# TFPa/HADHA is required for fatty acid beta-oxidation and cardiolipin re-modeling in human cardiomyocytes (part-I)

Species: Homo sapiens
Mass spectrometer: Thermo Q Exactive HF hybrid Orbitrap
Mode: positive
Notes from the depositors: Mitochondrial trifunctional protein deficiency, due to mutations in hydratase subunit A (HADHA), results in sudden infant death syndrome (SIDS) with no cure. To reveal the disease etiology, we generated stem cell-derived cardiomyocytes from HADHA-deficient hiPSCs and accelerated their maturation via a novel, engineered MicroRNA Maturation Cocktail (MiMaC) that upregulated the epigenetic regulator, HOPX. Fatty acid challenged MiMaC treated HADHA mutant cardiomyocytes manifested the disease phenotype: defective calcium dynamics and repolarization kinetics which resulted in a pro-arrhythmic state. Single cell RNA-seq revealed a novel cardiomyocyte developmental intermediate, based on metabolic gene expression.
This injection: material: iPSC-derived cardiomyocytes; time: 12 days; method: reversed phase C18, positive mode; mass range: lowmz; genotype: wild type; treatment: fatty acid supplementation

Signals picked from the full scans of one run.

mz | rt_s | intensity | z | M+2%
214.109 | 446 | 3.0e5 | - | -
130.153 | 446 | 1.9e5 | - | -
217.967 | 446 | 1.6e5 | - | -
368.270 | 446 | 1.5e5 | - | -
342.168 | 447 | 2.2e5 | - | -
220.934 | 447 | 1.3e5 | - | -
666.603 | 448 | 2.1e5 | - | -
149.016 | 448 | 1.9e5 | - | -
274.274 | 448 | 1.4e5 | - | -
749.750 | 448 | 3.3e5 | - | -
673.621 | 448 | 1.6e5 | - | -
580.603 | 448 | 1.3e5 | - | -
835.683 | 449 | 2.2e5 | - | -
686.585 | 449 | 1.9e5 | 1 | -
149.030 | 449 | 1.5e5 | - | -
197.168 | 449 | 1.4e5 | - | -
948.762 | 449 | 1.3e5 | 1 | -
631.622 | 450 | 7.3e5 | - | -
650.636 | 450 | 7.0e5 | 1 | -
735.734 | 450 | 6.7e5 | 1 | 18
269.226 | 450 | 2.8e5 | - | -
692.667 | 450 | 2.3e5 | 1 | -
812.697 | 450 | 2.3e5 | 1 | -
750.753 | 450 | 1.8e5 | - | -
672.618 | 450 | 6.1e5 | - | -
834.680 | 450 | 3.7e5 | - | -
728.570 | 450 | 1.4e5 | - | -
604.603 | 451 | 4.8e5 | 1 | -
709.718 | 451 | 2.3e5 | 1 | -
214.112 | 451 | 1.6e5 | - | -
130.161 | 452 | 6.2e5 | - | -
196.159 | 452 | 1.7e5 | - | -
632.633 | 452 | 5.3e5 | 1 | -
214.149 | 452 | 1.6e5 | - | -
214.102 | 453 | 1.0e6 | - | -
142.004 | 453 | 2.3e5 | - | -
214.146 | 453 | 1.6e5 | - | -
719.738 | 453 | 1.6e5 | - | -
214.109 | 454 | 2.0e5 | - | -
606.619 | 454 | 6.1e5 | 1 | -
139.123 | 454 | 4.4e5 | - | -
628.600 | 454 | 1.9e5 | 1 | -
693.723 | 454 | 1.5e5 | - | -
619.504 | 454 | 1.5e5 | - | -
450.358 | 454 | 1.4e5 | - | -
214.105 | 455 | 4.3e5 | - | -
369.352 | 455 | 2.5e5 | - | -
198.862 | 455 | 1.5e5 | - | -
217.969 | 455 | 1.4e5 | - | -
135.084 | 456 | 5.5e5 | - | -
214.953 | 456 | 1.7e5 | - | -
196.865 | 456 | 1.6e5 | - | -
198.177 | 456 | 2.4e5 | - | -
301.195 | 456 | 1.7e5 | - | -
580.296 | 456 | 1.7e5 | - | -
429.240 | 457 | 2.3e5 | - | -
278.893 | 457 | 1.3e5 | - | -
691.418 | 459 | 2.8e5 | - | -
214.071 | 459 | 2.6e5 | - | -
130.161 | 459 | 5.4e5 | - | -
214.145 | 459 | 1.4e5 | - | -
214.033 | 460 | 1.8e5 | - | -
130.153 | 460 | 2.1e5 | - | -
692.421 | 460 | 1.4e5 | - | -
149.016 | 460 | 1.9e5 | - | -
196.159 | 460 | 1.8e5 | - | -
628.587 | 461 | 2.6e5 | 1 | -
130.166 | 461 | 1.8e5 | - | -
342.168 | 461 | 1.8e5 | - | -
415.273 | 461 | 1.3e5 | - | -
633.543 | 462 | 8.2e5 | 1 | -
593.550 | 462 | 2.2e5 | - | -
210.312 | 462 | 1.4e5 | - | -
279.141 | 463 | 3.1e5 | - | -
130.153 | 463 | 2.6e5 | - | -
213.231 | 463 | 2.4e5 | - | -
214.953 | 463 | 2.3e5 | - | -
142.996 | 463 | 1.8e5 | - | -
547.448 | 463 | 1.6e5 | 1 | -
214.064 | 463 | 1.3e5 | - | -
226.951 | 463 | 4.4e5 | - | -
206.894 | 463 | 2.1e5 | - | -
210.314 | 463 | 1.5e5 | - | -
213.164 | 463 | 1.3e5 | - | -
139.123 | 464 | 4.6e5 | - | -
145.101 | 464 | 2.2e5 | - | -
523.451 | 464 | 1.3e5 | - | -
214.109 | 465 | 2.6e5 | - | -
189.164 | 465 | 2.0e5 | - | -
173.133 | 465 | 1.4e5 | - | -
692.619 | 465 | 1.3e5 | - | -
175.148 | 465 | 1.3e5 | - | -
130.162 | 465 | 4.0e5 | - | -
268.218 | 466 | 1.6e5 | - | -
573.464 | 466 | 2.0e5 | - | -
214.070 | 467 | 2.4e5 | - | -
137.071 | 467 | 1.3e5 | - | -
550.474 | 468 | 1.4e6 | 1 | 11
216.923 | 468 | 5.3e5 | - | -
429.240 | 468 | 2.4e5 | - | -
414.270 | 468 | 8.8e5 | - | -
537.395 | 468 | 2.8e5 | - | -
164.921 | 468 | 2.5e5 | - | -
190.050 | 468 | 1.5e5 | - | -
274.274 | 469 | 1.4e5 | - | -
132.138 | 469 | 7.2e5 | - | -
303.147 | 469 | 2.8e5 | - | -
750.557 | 469 | 2.5e5 | - | -
239.225 | 469 | 2.2e5 | - | -
214.955 | 469 | 1.8e5 | - | -
196.159 | 469 | 1.6e5 | - | -
164.930 | 469 | 1.8e5 | - | -
636.629 | 469 | 1.3e5 | - | -
580.296 | 470 | 2.0e5 | - | -
658.610 | 470 | 1.8e5 | 1 | -
277.910 | 470 | 1.6e5 | - | -
314.779 | 470 | 1.5e5 | - | -
199.181 | 470 | 1.4e5 | - | -
254.824 | 470 | 1.8e5 | - | -
200.192 | 470 | 1.4e5 | - | -
130.153 | 471 | 2.0e5 | - | -
214.109 | 471 | 2.0e5 | - | -
210.315 | 471 | 1.5e5 | - | -
323.197 | 471 | 4.9e5 | - | -
135.084 | 472 | 4.6e5 | - | -
256.821 | 472 | 2.6e5 | - | -
214.067 | 472 | 1.4e5 | - | -
317.115 | 473 | 7.1e5 | - | -
338.233 | 473 | 4.7e5 | - | -
279.177 | 473 | 3.4e5 | - | -
279.174 | 473 | 2.3e5 | - | -
189.073 | 473 | 1.4e5 | - | -
324.200 | 473 | 1.3e5 | - | -
227.206 | 473 | 2.2e5 | - | -
218.920 | 473 | 2.2e5 | - | -
906.258 | 473 | 1.5e5 | 1 | 67
342.168 | 473 | 2.3e5 | - | -
691.418 | 474 | 2.8e5 | - | -
196.180 | 474 | 1.5e5 | - | -
217.967 | 474 | 1.4e5 | - | -
196.865 | 475 | 1.7e5 | - | -
258.818 | 475 | 1.5e5 | - | -
130.153 | 475 | 2.0e5 | - | -
211.194 | 476 | 7.4e5 | 1 | 33
149.020 | 476 | 3.6e5 | - | -
208.891 | 476 | 1.6e5 | - | -
225.209 | 476 | 6.6e5 | - | -
579.293 | 476 | 5.1e5 | - | -
130.165 | 476 | 2.4e5 | - | -
318.118 | 476 | 1.6e5 | - | -
214.954 | 476 | 1.7e5 | - | -
692.421 | 476 | 1.3e5 | - | -
198.177 | 477 | 2.5e5 | - | -
213.230 | 477 | 1.6e5 | - | -
925.709 | 477 | 3.2e5 | - | -
218.084 | 477 | 1.7e5 | - | -
1037.836 | 478 | 2.2e5 | - | -
135.084 | 478 | 5.2e5 | - | -
149.031 | 478 | 1.8e5 | - | -
214.074 | 479 | 4.2e5 | - | -
685.655 | 479 | 1.8e5 | - | -
432.238 | 479 | 1.8e5 | - | -
664.456 | 479 | 1.4e5 | - | -
814.670 | 479 | 2.9e5 | 1 | -
157.116 | 480 | 1.8e5 | - | -
196.145 | 480 | 1.7e5 | - | -
186.054 | 480 | 1.5e5 | - | -
160.648 | 480 | 1.3e6 | - | -
698.666 | 480 | 1.0e6 | 1 | -
151.889 | 480 | 8.7e5 | - | -
129.102 | 480 | 8.3e5 | - | -
715.546 | 480 | 8.2e5 | 1 | 11
160.652 | 480 | 8.1e5 | 2 | -
160.899 | 480 | 6.0e5 | - | -
151.892 | 480 | 4.7e5 | - | -
707.516 | 480 | 3.8e5 | - | -
160.903 | 480 | 3.7e5 | - | -
152.139 | 480 | 3.5e5 | - | -
683.629 | 480 | 3.0e5 | - | -
419.315 | 480 | 2.3e5 | - | -
152.143 | 480 | 2.3e5 | - | -
236.168 | 481 | 1.2e6 | 1 | -
161.886 | 481 | 5.6e5 | - | -
684.653 | 481 | 5.5e5 | - | -
161.891 | 481 | 3.2e5 | - | -
162.137 | 481 | 2.6e5 | - | -
190.050 | 481 | 2.1e5 | - | -
680.481 | 481 | 1.5e5 | - | -
156.113 | 482 | 1.5e6 | - | -
706.521 | 482 | 4.4e5 | - | -
371.240 | 482 | 3.3e5 | - | -
274.274 | 482 | 1.7e5 | - | -
783.533 | 482 | 1.5e5 | - | -
713.684 | 482 | 1.1e6 | 1 | -
532.439 | 482 | 3.2e5 | - | -
371.315 | 482 | 2.5e5 | - | -
304.211 | 482 | 2.1e5 | - | -
217.969 | 482 | 1.7e5 | - | -
160.023 | 483 | 5.0e5 | - | -
233.112 | 483 | 4.3e5 | - | -
